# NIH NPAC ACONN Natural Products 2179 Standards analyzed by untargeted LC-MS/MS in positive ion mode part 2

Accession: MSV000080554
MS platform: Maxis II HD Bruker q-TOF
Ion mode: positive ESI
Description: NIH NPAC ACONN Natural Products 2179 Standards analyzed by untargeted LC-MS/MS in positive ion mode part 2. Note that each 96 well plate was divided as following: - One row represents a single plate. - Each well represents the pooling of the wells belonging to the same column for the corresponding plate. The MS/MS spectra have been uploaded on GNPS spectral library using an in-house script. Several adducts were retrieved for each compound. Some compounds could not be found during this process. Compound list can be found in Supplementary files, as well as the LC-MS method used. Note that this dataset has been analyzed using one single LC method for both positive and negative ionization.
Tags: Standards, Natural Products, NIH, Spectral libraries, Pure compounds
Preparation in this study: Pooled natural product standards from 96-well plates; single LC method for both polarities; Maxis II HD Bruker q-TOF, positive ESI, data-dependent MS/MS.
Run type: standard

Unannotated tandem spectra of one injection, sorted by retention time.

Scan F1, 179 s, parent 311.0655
m/z 76.9273, 31 | 109.0744, 24 | 140.0503, 12 | 154.0660, 12 | 154.9419, 23 | 155.0667, 15 | 164.0525, 17 | 172.9575, 22 | 185.0732, 34 | 188.9713, 10 | 190.9628, 31 | 191.0599, 18 | 193.0738, 27 | 194.0632, 12 | 195.0562, 15 | 219.0561, 25 | 220.0674, 14 | 221.0712, 71 | 237.0636, 18 | 250.9647, 13 | 265.0683, 10 | 283.0737, 100

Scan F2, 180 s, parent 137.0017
m/z 71.0709, 3 | 76.9967, 2 | 77.9869, 21 | 79.8884, 3 | 85.9806, 2 | 86.0044, 32 | 86.9927, 95 | 87.9281, 3 | 87.9953, 9 | 88.1105, 2 | 95.0092, 100 | 95.9985, 56 | 96.9773, 3 | 97.0043, 9 | 99.0062, 3 | 101.9954, 3 | 104.0130, 29 | 107.0033, 6 | 108.0094, 7 | 116.0046, 25 | 120.9612, 3 | 125.0116, 6

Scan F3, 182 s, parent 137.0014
m/z 71.0048, 3 | 76.9988, 8 | 77.9868, 19 | 78.0115, 4 | 78.9880, 6 | 81.0695, 4 | 86.0034, 19 | 86.9921, 92 | 87.0381, 3 | 89.9994, 6 | 95.0095, 97 | 95.9746, 4 | 95.9985, 100 | 97.0041, 10 | 97.9998, 3 | 98.9512, 4 | 102.9533, 4 | 104.0141, 47 | 108.0104, 4 | 116.0058, 23 | 125.0099, 9 | 125.9982, 3

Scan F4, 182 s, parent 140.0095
m/z 78.9942, 40 | 89.9619, 9 | 92.9823, 12 | 97.0083, 46 | 98.9725, 4 | 99.0041, 100 | 101.0005, 16 | 106.9530, 6 | 110.0028, 13 | 110.9745, 18 | 117.0135, 27 | 124.9664, 70 | 125.0007, 13 | 125.9697, 14 | 134.9910, 16

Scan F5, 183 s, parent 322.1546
m/z 128.0587, 22 | 130.0667, 31 | 143.0771, 43 | 144.0799, 56 | 154.0629, 26 | 155.0608, 100 | 156.0712, 22 | 157.0752, 25 | 168.0796, 47 | 170.0974, 67 | 180.0796, 29 | 181.0861, 52 | 182.0951, 87 | 185.0727, 23 | 196.1108, 46 | 205.0961, 32 | 208.1078, 38 | 226.0919, 19 | 254.0949, 67 | 279.0984, 46 | 280.1054, 23 | 322.1561, 80

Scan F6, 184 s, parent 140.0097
m/z 78.9940, 43 | 80.9955, 15 | 90.9879, 17 | 95.0263, 13 | 96.9825, 17 | 97.0066, 84 | 99.0042, 100 | 101.9928, 33 | 104.9577, 7 | 107.9461, 26 | 109.0123, 16 | 110.0113, 16 | 115.0207, 16 | 117.0107, 11 | 118.9943, 18 | 124.9652, 37 | 125.0014, 24 | 125.9733, 53

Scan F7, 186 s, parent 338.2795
m/z 100.0788, 2 | 101.9491, 7 | 116.0693, 11 | 125.1081, 4 | 140.0746, 2 | 142.0865, 7 | 154.1337, 7 | 155.9846, 4 | 166.1343, 7 | 167.1353, 2 | 179.9624, 4 | 180.9034, 2 | 190.1218, 3 | 197.9793, 6 | 198.1233, 2 | 199.9724, 3 | 215.9814, 4 | 217.9819, 3 | 226.1549, 32 | 227.1611, 4 | 277.9925, 4 | 338.2812, 100

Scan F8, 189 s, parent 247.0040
m/z 90.9030, 12 | 99.0029, 11 | 108.9144, 5 | 109.9780, 5 | 125.0017, 16 | 126.9248, 4 | 127.9896, 7 | 140.9956, 20 | 142.0039, 4 | 143.0117, 37 | 143.9845, 27 | 152.9995, 3 | 153.8949, 30 | 159.0075, 100 | 168.8923, 6 | 168.9166, 24 | 168.9908, 35 | 171.9035, 42 | 186.9293, 51 | 187.0024, 54 | 189.9179, 17 | 204.9400, 11

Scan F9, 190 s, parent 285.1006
m/z 79.0520, 18 | 81.0654, 26 | 98.9751, 73 | 105.0679, 14 | 116.9873, 98 | 117.9931, 29 | 119.0840, 33 | 123.1169, 24 | 130.0755, 42 | 134.9940, 55 | 141.0020, 14 | 144.0911, 26 | 145.0993, 66 | 153.0056, 63 | 159.1148, 28 | 170.9984, 22 | 176.9897, 75 | 177.0732, 26 | 186.1387, 15 | 194.9987, 100 | 201.1634, 55 | 213.0090, 43

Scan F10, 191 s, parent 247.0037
m/z 90.9030, 31 | 108.9111, 9 | 117.0191, 5 | 118.9059, 11 | 118.9956, 4 | 124.0895, 4 | 125.0007, 7 | 125.9701, 6 | 140.9954, 14 | 142.9831, 5 | 143.0127, 46 | 143.9827, 40 | 153.8956, 55 | 159.0075, 100 | 168.9147, 19 | 168.9922, 28 | 171.9051, 60 | 171.9764, 7 | 173.9044, 4 | 186.9283, 47 | 187.0010, 42 | 189.9171, 15

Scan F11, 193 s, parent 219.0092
m/z 79.0200, 5 | 91.0522, 5 | 94.9441, 4 | 110.9845, 4 | 114.9475, 3 | 114.9890, 4 | 122.9868, 6 | 135.0459, 4 | 140.9404, 4 | 141.9512, 3 | 142.9886, 4 | 143.9847, 30 | 145.9269, 6 | 150.0244, 6 | 158.9159, 7 | 158.9554, 10 | 159.0060, 100 | 161.0046, 7 | 161.9934, 4 | 172.1092, 5 | 194.9916, 4 | 201.0043, 11

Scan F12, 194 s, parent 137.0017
m/z 70.9996, 5 | 77.9721, 5 | 77.9876, 33 | 78.9757, 2 | 85.9664, 6 | 86.0021, 26 | 86.9924, 89 | 87.9279, 2 | 89.9880, 3 | 94.8659, 3 | 95.0087, 100 | 95.1007, 4 | 95.9982, 83 | 97.0049, 9 | 99.0037, 4 | 104.0140, 70 | 105.0143, 3 | 107.0031, 4 | 107.9882, 2 | 108.0105, 5 | 116.0043, 17 | 125.0108, 12

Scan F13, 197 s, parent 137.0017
m/z 76.9974, 12 | 77.0208, 5 | 77.9861, 28 | 78.0114, 5 | 78.9864, 5 | 81.9950, 5 | 86.0021, 45 | 86.9491, 9 | 86.9785, 18 | 86.9927, 69 | 87.9290, 15 | 87.9979, 9 | 95.0099, 100 | 95.9978, 78 | 97.0019, 12 | 99.0040, 7 | 104.0139, 92 | 105.0025, 5 | 108.9832, 5 | 109.9867, 4 | 116.0053, 29 | 125.0108, 16

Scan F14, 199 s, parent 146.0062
m/z 70.9587, 20 | 71.9293, 2 | 72.9360, 15 | 86.0012, 24 | 86.9910, 37 | 89.9382, 4 | 90.9478, 31 | 95.0089, 100 | 95.9997, 66 | 103.9029, 5 | 104.0145, 34 | 105.9171, 5 | 106.9995, 7 | 108.0089, 5 | 108.9629, 17 | 115.9773, 8 | 116.9103, 8 | 118.9081, 8 | 118.9243, 8 | 124.9936, 9 | 134.9193, 14 | 136.9335, 8

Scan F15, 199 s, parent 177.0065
m/z 76.9947, 5 | 77.9861, 5 | 78.9862, 3 | 86.0024, 16 | 86.9937, 13 | 87.9995, 6 | 95.0088, 100 | 96.0061, 36 | 97.0050, 9 | 99.0052, 2 | 104.0138, 43 | 105.0113, 9 | 108.9960, 4 | 116.0058, 17 | 117.0037, 11 | 118.0005, 6 | 125.0109, 6 | 126.0098, 7 | 137.0049, 2 | 138.9995, 2 | 146.0074, 3 | 147.0063, 9

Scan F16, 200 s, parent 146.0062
m/z 72.9264, 12 | 74.0098, 8 | 85.9927, 7 | 86.0060, 19 | 86.9674, 7 | 86.9916, 19 | 90.9481, 12 | 91.9491, 11 | 95.0088, 100 | 95.0733, 7 | 95.9680, 8 | 95.9993, 37 | 96.9625, 8 | 97.0013, 6 | 104.0150, 69 | 108.9575, 8 | 116.9109, 11 | 118.9798, 13 | 124.9908, 7 | 125.9602, 10 | 134.9161, 9 | 136.9150, 11

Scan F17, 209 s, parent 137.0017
m/z 76.9986, 16 | 77.9867, 28 | 86.0038, 49 | 86.9671, 5 | 86.9923, 91 | 87.1155, 4 | 87.9291, 3 | 87.9979, 5 | 92.1238, 3 | 95.0080, 100 | 95.0296, 5 | 95.9984, 74 | 96.0435, 4 | 96.9957, 8 | 99.1046, 3 | 104.0152, 66 | 105.0025, 3 | 105.0187, 3 | 107.9958, 4 | 108.0101, 9 | 116.0058, 11 | 125.0094, 15

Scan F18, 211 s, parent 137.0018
m/z 72.9922, 4 | 73.0901, 3 | 76.9960, 4 | 77.9858, 30 | 80.0130, 3 | 86.0031, 14 | 86.9468, 3 | 86.9624, 3 | 86.9920, 75 | 87.0399, 3 | 87.9991, 9 | 95.0094, 100 | 95.9995, 60 | 97.0033, 7 | 100.9836, 3 | 102.9544, 3 | 104.0152, 52 | 107.0047, 18 | 116.0045, 7 | 118.8835, 4 | 125.0103, 3 | 134.9798, 5

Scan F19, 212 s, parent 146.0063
m/z 71.9306, 7 | 72.9382, 11 | 76.9961, 10 | 77.9878, 14 | 78.1118, 12 | 78.9958, 10 | 86.0051, 25 | 86.9897, 23 | 87.0076, 14 | 87.0880, 11 | 87.9925, 15 | 90.9479, 16 | 95.0097, 100 | 95.9965, 21 | 104.0171, 17 | 116.0051, 9 | 117.0074, 10 | 118.9044, 8 | 118.9254, 27 | 123.9875, 12 | 125.0125, 12 | 136.9119, 8

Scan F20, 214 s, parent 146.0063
m/z 77.9876, 12 | 81.0002, 11 | 86.0029, 14 | 86.9815, 17 | 86.9947, 22 | 88.0022, 14 | 88.9875, 11 | 90.9386, 14 | 94.9357, 17 | 95.0094, 100 | 95.9996, 38 | 97.0018, 17 | 104.0150, 44 | 116.0067, 36 | 116.9680, 13 | 117.9864, 11 | 118.0623, 13 | 119.9164, 11 | 122.9393, 10 | 123.9932, 19 | 134.9217, 14 | 136.9127, 9

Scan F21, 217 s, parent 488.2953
m/z 98.9742, 50 | 105.0696, 40 | 109.1008, 18 | 116.9871, 24 | 121.1013, 17 | 133.1012, 26 | 134.9960, 41 | 147.1180, 99 | 153.0062, 27 | 161.1316, 28 | 176.9895, 25 | 192.9595, 20 | 195.0017, 42 | 203.1783, 100 | 210.9714, 21 | 213.0114, 25 | 337.1735, 23 | 355.1765, 35 | 379.1830, 19 | 397.1938, 52 | 398.1928, 20 | 457.1927, 26

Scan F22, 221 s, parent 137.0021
m/z 76.9986, 16 | 77.9861, 13 | 78.9779, 7 | 86.0030, 36 | 86.9690, 6 | 86.9926, 100 | 87.9265, 9 | 87.9947, 13 | 90.0037, 11 | 95.0091, 76 | 95.9980, 98 | 97.0026, 15 | 98.9781, 5 | 99.0205, 5 | 102.9512, 4 | 104.0147, 90 | 104.0578, 4 | 108.0082, 18 | 108.9911, 6 | 116.0054, 28 | 120.9811, 5 | 125.9993, 5

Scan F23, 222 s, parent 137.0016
m/z 70.9740, 4 | 76.9983, 7 | 77.9890, 28 | 78.9322, 3 | 79.0240, 3 | 86.0028, 17 | 86.9923, 43 | 87.9960, 4 | 95.0096, 100 | 95.9838, 9 | 95.9995, 54 | 97.0091, 6 | 104.0159, 14 | 111.9062, 2 | 116.0023, 8 | 125.0119, 8 | 126.0110, 3

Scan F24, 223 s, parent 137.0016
m/z 71.9491, 3 | 76.9990, 6 | 77.9888, 9 | 79.0185, 12 | 79.9216, 10 | 83.0172, 6 | 86.0066, 23 | 86.9931, 57 | 87.9259, 5 | 87.9973, 14 | 88.9230, 4 | 95.0084, 54 | 95.9981, 100 | 97.0050, 12 | 99.0055, 10 | 100.9834, 5 | 104.0139, 16 | 105.0184, 6 | 108.9964, 4 | 116.0072, 4 | 116.9956, 5 | 125.0149, 11

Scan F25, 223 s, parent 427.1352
m/z 93.0336, 8 | 105.0729, 6 | 115.0562, 13 | 116.0646, 9 | 128.0625, 15 | 129.0706, 11 | 141.0737, 6 | 143.0505, 6 | 153.0721, 19 | 155.0630, 7 | 155.0888, 17 | 165.0711, 13 | 168.0602, 7 | 177.0555, 6 | 183.0804, 100 | 184.0850, 16 | 201.0903, 25 | 225.0923, 6 | 243.1005, 7 | 307.1000, 17 | 367.1195, 40 | 427.1385, 15

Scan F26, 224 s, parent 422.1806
m/z 79.0525, 3 | 93.0333, 9 | 107.0488, 3 | 115.0510, 10 | 117.0676, 3 | 128.0610, 11 | 129.0669, 7 | 141.0699, 6 | 147.0760, 3 | 152.0621, 4 | 153.0703, 14 | 154.0756, 16 | 155.0612, 12 | 155.0853, 9 | 157.0693, 3 | 165.0690, 8 | 177.0512, 3 | 181.0670, 5 | 183.0812, 100 | 184.0806, 8 | 201.0949, 11 | 213.0964, 3

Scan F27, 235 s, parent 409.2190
m/z 81.0697, 7 | 95.0850, 7 | 105.0725, 8 | 118.0762, 6 | 133.0160, 8 | 136.0483, 8 | 139.1137, 7 | 143.0936, 6 | 149.1306, 7 | 151.1135, 6 | 223.0202, 10 | 234.0210, 9 | 237.0107, 7 | 289.1751, 21 | 290.1778, 15 | 342.1676, 8 | 349.1444, 6 | 349.2023, 44 | 350.1281, 7 | 351.2020, 9 | 361.2480, 9 | 409.2179, 100

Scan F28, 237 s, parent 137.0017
m/z 74.0128, 6 | 77.9097, 7 | 77.9878, 23 | 79.0169, 8 | 86.0039, 24 | 86.9698, 8 | 86.9955, 41 | 87.9910, 6 | 89.9607, 2 | 94.9938, 16 | 95.0091, 100 | 95.1174, 6 | 95.9980, 54 | 96.0352, 3 | 101.9987, 6 | 104.0128, 44 | 106.1257, 3 | 109.9881, 7 | 116.0036, 5 | 120.9642, 7 | 125.0099, 6 | 134.9788, 4

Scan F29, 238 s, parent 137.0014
m/z 74.9365, 6 | 77.9868, 14 | 80.9933, 9 | 86.0032, 31 | 86.9927, 65 | 87.0791, 7 | 87.9976, 13 | 90.0018, 7 | 95.0081, 86 | 95.9987, 100 | 96.0240, 7 | 96.9988, 8 | 97.9948, 5 | 100.9805, 8 | 104.0146, 43 | 107.0017, 7 | 125.0117, 7

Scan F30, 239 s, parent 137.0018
m/z 71.0078, 13 | 74.0139, 17 | 76.9989, 13 | 77.9891, 42 | 79.0213, 8 | 86.0051, 41 | 86.9933, 80 | 87.9667, 5 | 89.9997, 9 | 95.0084, 100 | 95.9997, 88 | 97.0049, 13 | 99.0073, 10 | 102.9529, 8 | 103.9824, 8 | 104.0112, 51 | 108.0051, 14 | 120.9797, 6

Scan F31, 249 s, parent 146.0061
m/z 70.9537, 20 | 71.9269, 24 | 86.0019, 8 | 86.9934, 24 | 95.0088, 90 | 95.9996, 100 | 104.0137, 78 | 111.0964, 12 | 116.0052, 46 | 124.9331, 7 | 132.9613, 11

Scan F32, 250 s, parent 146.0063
m/z 77.9853, 18 | 86.0070, 41 | 86.9916, 36 | 90.9491, 26 | 93.9576, 16 | 95.0085, 100 | 96.0013, 32 | 104.0159, 45 | 106.8971, 9 | 122.9425, 9 | 131.9612, 7 | 134.9217, 20 | 136.9254, 11

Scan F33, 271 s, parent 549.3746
m/z 95.0105, 4 | 111.0415, 7 | 112.0514, 14 | 119.0858, 3 | 127.1076, 3 | 132.1212, 3 | 133.1092, 4 | 135.1162, 5 | 142.0594, 7 | 147.1136, 3 | 155.0707, 9 | 158.1072, 3 | 171.0641, 6 | 178.0759, 3 | 187.0911, 3 | 187.1463, 2 | 201.1094, 2 | 215.0982, 3 | 243.1220, 7 | 311.1506, 3 | 359.2018, 3 | 549.3766, 100

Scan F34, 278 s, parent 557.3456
m/z 93.0712, 8 | 107.0842, 8 | 113.0598, 47 | 129.0696, 9 | 145.0900, 46 | 155.0847, 7 | 157.0997, 18 | 171.1121, 7 | 183.1160, 7 | 187.1094, 10 | 197.1296, 7 | 215.1453, 7 | 221.1341, 10 | 225.1603, 11 | 251.1781, 9 | 253.1941, 8 | 295.2079, 100 | 296.2132, 10 | 297.2188, 8 | 313.2159, 28 | 314.2325, 7 | 457.2991, 11

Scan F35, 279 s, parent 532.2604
m/z 97.0640, 12 | 107.0800, 12 | 113.0563, 15 | 119.0854, 100 | 120.0696, 10 | 135.0763, 25 | 145.0893, 11 | 148.9694, 15 | 165.0663, 11 | 169.0123, 12 | 169.1038, 12 | 179.9019, 10 | 189.0100, 17 | 204.9969, 14 | 224.9955, 11 | 245.0323, 11 | 255.0229, 11 | 288.0508, 10 | 295.2045, 30 | 301.0627, 29 | 315.0736, 12 | 323.1433, 11

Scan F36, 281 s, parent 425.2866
m/z 109.1004, 6 | 115.9627, 4 | 127.9963, 7 | 141.0681, 5 | 170.9092, 6 | 171.1237, 5 | 182.9404, 3 | 186.9462, 5 | 190.1582, 6 | 198.9702, 5 | 200.0490, 9 | 200.9586, 13 | 220.0320, 5 | 227.9437, 4 | 268.9182, 4 | 272.9629, 5 | 306.8620, 4 | 310.8395, 5 | 351.1724, 5 | 393.2223, 4 | 402.9698, 3 | 425.2859, 100

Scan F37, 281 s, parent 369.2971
m/z 79.0204, 3 | 81.0601, 4 | 96.1245, 6 | 105.0349, 4 | 107.0839, 3 | 143.0869, 2 | 149.0929, 3 | 155.0021, 3 | 158.1431, 2 | 171.0343, 3 | 176.9370, 3 | 182.8227, 3 | 200.0398, 3 | 221.8867, 3 | 233.1876, 2 | 234.9199, 3 | 253.1043, 3 | 268.9877, 2 | 291.1574, 3 | 294.8920, 3 | 353.2144, 7 | 369.2991, 100

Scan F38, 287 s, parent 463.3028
m/z 73.9729, 2 | 79.0534, 1 | 86.0598, 2 | 96.0570, 2 | 107.9624, 1 | 109.0681, 2 | 109.1028, 4 | 114.0973, 2 | 119.0537, 2 | 119.0845, 3 | 121.0975, 2 | 124.1169, 1 | 173.1366, 1 | 184.9516, 1 | 228.1951, 4 | 240.0956, 1 | 257.8243, 2 | 341.3090, 2 | 351.1838, 10 | 352.1815, 2 | 374.8054, 1 | 463.3050, 100

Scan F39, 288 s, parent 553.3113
m/z 79.0202, 15 | 175.0170, 4 | 223.0633, 5 | 225.0434, 16 | 251.0461, 95 | 252.0508, 18 | 269.0624, 3 | 283.0322, 4 | 299.0616, 8 | 307.1112, 69 | 308.1138, 10 | 355.0714, 8 | 356.0735, 4 | 363.1732, 100 | 364.1753, 17 | 371.1093, 3 | 381.1955, 3 | 419.2382, 59 | 420.2417, 10 | 475.2979, 31 | 476.3065, 11 | 517.0828, 3

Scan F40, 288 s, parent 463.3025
m/z 74.9484, 5 | 83.0475, 3 | 84.0758, 3 | 91.0509, 4 | 109.0822, 3 | 109.0988, 3 | 119.0732, 3 | 125.0888, 3 | 146.0214, 3 | 147.1124, 5 | 152.9518, 3 | 173.0823, 3 | 193.1616, 6 | 223.0655, 3 | 244.8418, 4 | 251.1042, 3 | 333.1707, 4 | 351.1801, 13 | 352.2041, 3 | 396.2216, 3 | 422.0815, 3 | 463.3034, 100

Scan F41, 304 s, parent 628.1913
m/z 73.0461, 14 | 91.0569, 28 | 167.0554, 18 | 223.0634, 54 | 224.0637, 12 | 225.0434, 88 | 226.0446, 16 | 266.9990, 14 | 281.0506, 12 | 283.0298, 11 | 285.0098, 60 | 286.0136, 10 | 297.0831, 11 | 299.0619, 73 | 300.0637, 13 | 355.0701, 100 | 356.0700, 23 | 359.0287, 23 | 371.1009, 46 | 372.1032, 12 | 429.0869, 14 | 445.1211, 10

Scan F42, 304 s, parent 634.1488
m/z 83.0608, 2 | 95.0472, 1 | 120.1012, 1 | 164.0786, 1 | 170.0562, 1 | 225.0587, 2 | 232.2489, 1 | 268.1460, 1 | 282.0663, 2 | 289.0140, 1 | 296.9006, 1 | 302.0707, 2 | 303.0662, 2 | 327.1060, 1 | 353.2876, 1 | 358.0719, 2 | 363.0301, 2 | 364.9776, 2 | 379.2880, 1 | 475.1925, 1 | 593.6350, 1 | 634.1530, 100

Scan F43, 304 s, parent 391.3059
m/z 75.0290, 2 | 77.0054, 4 | 79.0206, 10 | 81.0139, 1 | 85.0463, 2 | 85.0988, 1 | 89.0396, 1 | 90.9753, 1 | 95.0187, 4 | 113.0728, 1 | 139.0260, 1 | 139.0802, 2 | 149.0146, 1 | 211.0006, 1 | 225.0400, 1 | 234.1527, 1 | 312.3353, 1 | 375.3183, 1 | 379.1794, 2 | 389.4278, 1 | 391.3061, 100

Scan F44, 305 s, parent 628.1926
m/z 73.0461, 23 | 91.0581, 44 | 149.0444, 18 | 167.0543, 19 | 223.0623, 32 | 224.0670, 10 | 225.0438, 100 | 226.0442, 12 | 227.0244, 10 | 281.0528, 12 | 283.0311, 10 | 285.0123, 46 | 299.0607, 93 | 300.0656, 14 | 355.0710, 83 | 356.0743, 17 | 357.0701, 12 | 359.0260, 19 | 371.1049, 42 | 372.1006, 8 | 373.1057, 13 | 429.0918, 12

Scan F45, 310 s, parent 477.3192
m/z 82.9462, 1 | 121.0633, 1 | 130.0157, 1 | 135.0853, 1 | 142.1206, 1 | 153.0578, 1 | 162.1253, 1 | 177.1330, 1 | 213.0430, 1 | 253.0744, 1 | 264.1948, 1 | 309.0886, 1 | 364.9240, 1 | 365.1070, 1 | 365.1932, 15 | 366.1909, 1 | 421.2470, 1 | 435.2478, 1 | 443.2968, 1 | 462.2968, 1 | 470.9551, 1 | 477.3214, 100

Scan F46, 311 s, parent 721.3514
m/z 137.0560, 1 | 167.0275, 1 | 356.7869, 1 | 382.1841, 1 | 477.3205, 1 | 478.2713, 1 | 515.2546, 1 | 552.3870, 1 | 567.4301, 1 | 579.3001, 1 | 587.2724, 2 | 588.2958, 1 | 604.2061, 1 | 607.3449, 1 | 608.3624, 1 | 612.5770, 1 | 663.4771, 1 | 675.3876, 1 | 697.0581, 1 | 716.5457, 1 | 719.5491, 1 | 721.3599, 100

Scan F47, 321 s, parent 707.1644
m/z 164.0946, 1 | 222.9849, 1 | 224.0667, 1 | 225.0690, 1 | 226.0429, 1 | 227.0333, 1 | 228.0387, 1 | 285.0094, 1 | 299.0591, 1 | 300.0623, 1 | 301.0601, 1 | 302.0569, 1 | 358.0621, 1 | 373.1029, 1 | 374.1074, 1 | 375.0923, 1 | 432.0804, 1 | 707.1724, 100

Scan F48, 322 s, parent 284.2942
m/z 84.0771, 49 | 92.9503, 34 | 105.0470, 55 | 110.9613, 58 | 117.9788, 37 | 133.9729, 63 | 137.0738, 39 | 139.9263, 25 | 148.9645, 29 | 204.8808, 20 | 210.8976, 71 | 216.8720, 31 | 222.0224, 31 | 228.8940, 100 | 230.8610, 18 | 233.8961, 41 | 237.9817, 45 | 246.9081, 40 | 251.9168, 41 | 261.8975, 16

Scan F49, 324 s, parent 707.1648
m/z 73.0455, 2 | 75.0426, 3 | 79.0548, 2 | 80.9513, 3 | 136.9728, 3 | 162.9102, 3 | 164.9237, 3 | 165.0224, 3 | 165.0946, 2 | 225.0430, 3 | 271.8431, 2 | 286.1046, 2 | 301.0648, 4 | 302.0602, 2 | 313.1452, 3 | 340.8366, 2 | 371.1654, 3 | 414.2249, 2 | 472.1208, 2 | 550.2417, 3 | 640.4257, 2 | 707.1729, 100

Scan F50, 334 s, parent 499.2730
m/z 90.9773, 3 | 132.9891, 3 | 138.0600, 2 | 150.1265, 4 | 153.9472, 4 | 239.0189, 4 | 247.0108, 2 | 268.8140, 3 | 281.1795, 3 | 283.1091, 3 | 287.0708, 3 | 307.7829, 3 | 310.1805, 3 | 310.3097, 2 | 332.0666, 2 | 340.8018, 3 | 370.2022, 2 | 396.8041, 2 | 425.2185, 3 | 452.7442, 3 | 458.0944, 3 | 499.2787, 100

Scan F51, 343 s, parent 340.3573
m/z 79.0424, 5 | 86.0622, 7 | 100.0757, 6 | 102.0925, 12 | 139.9583, 3 | 144.1355, 3 | 156.9683, 5 | 170.9708, 7 | 172.9345, 2 | 198.1808, 4 | 242.2611, 4 | 257.9625, 4 | 291.9529, 3 | 340.3577, 100

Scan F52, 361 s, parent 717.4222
m/z 137.0946, 3 | 151.1127, 14 | 193.1575, 8 | 441.2221, 11 | 442.2239, 2 | 497.1750, 2 | 497.2826, 100 | 498.2862, 25 | 717.4283, 62

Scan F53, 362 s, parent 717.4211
m/z 107.9650, 2 | 137.0946, 5 | 151.1087, 5 | 193.1591, 7 | 194.1284, 2 | 243.1333, 2 | 381.3000, 5 | 441.2172, 9 | 442.2003, 2 | 467.2780, 2 | 497.2816, 100 | 498.2827, 17 | 499.2730, 2 | 717.4304, 41

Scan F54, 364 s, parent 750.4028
m/z 331.1466, 3 | 333.0712, 2 | 387.2054, 2 | 487.1870, 3 | 693.3494, 15 | 694.3507, 5 | 695.3536, 5 | 709.3846, 100 | 710.3874, 34 | 711.3834, 30 | 712.3826, 3

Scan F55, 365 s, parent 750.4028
m/z 147.1164, 2 | 331.1491, 3 | 333.0661, 3 | 387.2078, 4 | 487.1806, 2 | 489.1729, 2 | 693.3536, 13 | 694.3567, 5 | 695.3517, 4 | 709.3840, 100 | 710.3868, 36 | 711.3840, 30 | 712.3764, 4

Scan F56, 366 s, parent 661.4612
m/z 71.0856, 1 | 236.1655, 1 | 236.2016, 1 | 264.2701, 1 | 291.2322, 1 | 292.2420, 1 | 307.0750, 1 | 310.9461, 1 | 320.8588, 1 | 332.9262, 1 | 337.1294, 1 | 435.0082, 1 | 437.2127, 7 | 438.1525, 1 | 449.0040, 1 | 549.2496, 1 | 549.3485, 13 | 550.3459, 4 | 551.3350, 1 | 602.4742, 1 | 630.1309, 1 | 661.4692, 100

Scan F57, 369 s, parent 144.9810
m/z 98.9467, 3 | 103.9561, 13 | 121.9667, 100 | 122.9628, 5 | 131.9604, 12 | 132.9637, 5

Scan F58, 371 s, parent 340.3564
m/z 84.0781, 8 | 92.9477, 4 | 138.1228, 8 | 172.9730, 4 | 186.2182, 7 | 186.8963, 4 | 187.0625, 3 | 210.8920, 5 | 217.0794, 3 | 316.8900, 3 | 322.1895, 3 | 340.3587, 100

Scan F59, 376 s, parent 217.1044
m/z 93.9572, 10 | 94.8946, 7 | 106.9192, 23 | 124.9236, 5 | 172.1155, 10 | 217.1062, 100

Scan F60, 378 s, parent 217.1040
m/z 90.9717, 11 | 109.0686, 13 | 116.9767, 13 | 117.9802, 8 | 137.9274, 13 | 146.0933, 18 | 152.9504, 12 | 153.9394, 10 | 156.0661, 12 | 171.9478, 10 | 217.1049, 100

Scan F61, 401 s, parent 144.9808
m/z 90.9356, 8 | 103.9589, 7 | 121.9334, 5 | 121.9638, 100 | 131.9640, 6

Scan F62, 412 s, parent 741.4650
m/z 147.1175, 5 | 251.0443, 4 | 307.1097, 3 | 327.0793, 16 | 328.0865, 2 | 383.1400, 35 | 384.1436, 7 | 439.1575, 2 | 439.2044, 49 | 440.2040, 10 | 495.2666, 90 | 496.2722, 20 | 497.2711, 3 | 551.3311, 44 | 552.3336, 14 | 607.3942, 65 | 608.3975, 19 | 609.4038, 3 | 663.4568, 100 | 664.4608, 32 | 665.4645, 6 | 685.4373, 6

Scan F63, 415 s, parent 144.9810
m/z 98.9476, 11 | 103.9553, 3 | 118.9647, 3 | 121.9669, 100 | 123.9657, 3 | 131.9570, 21
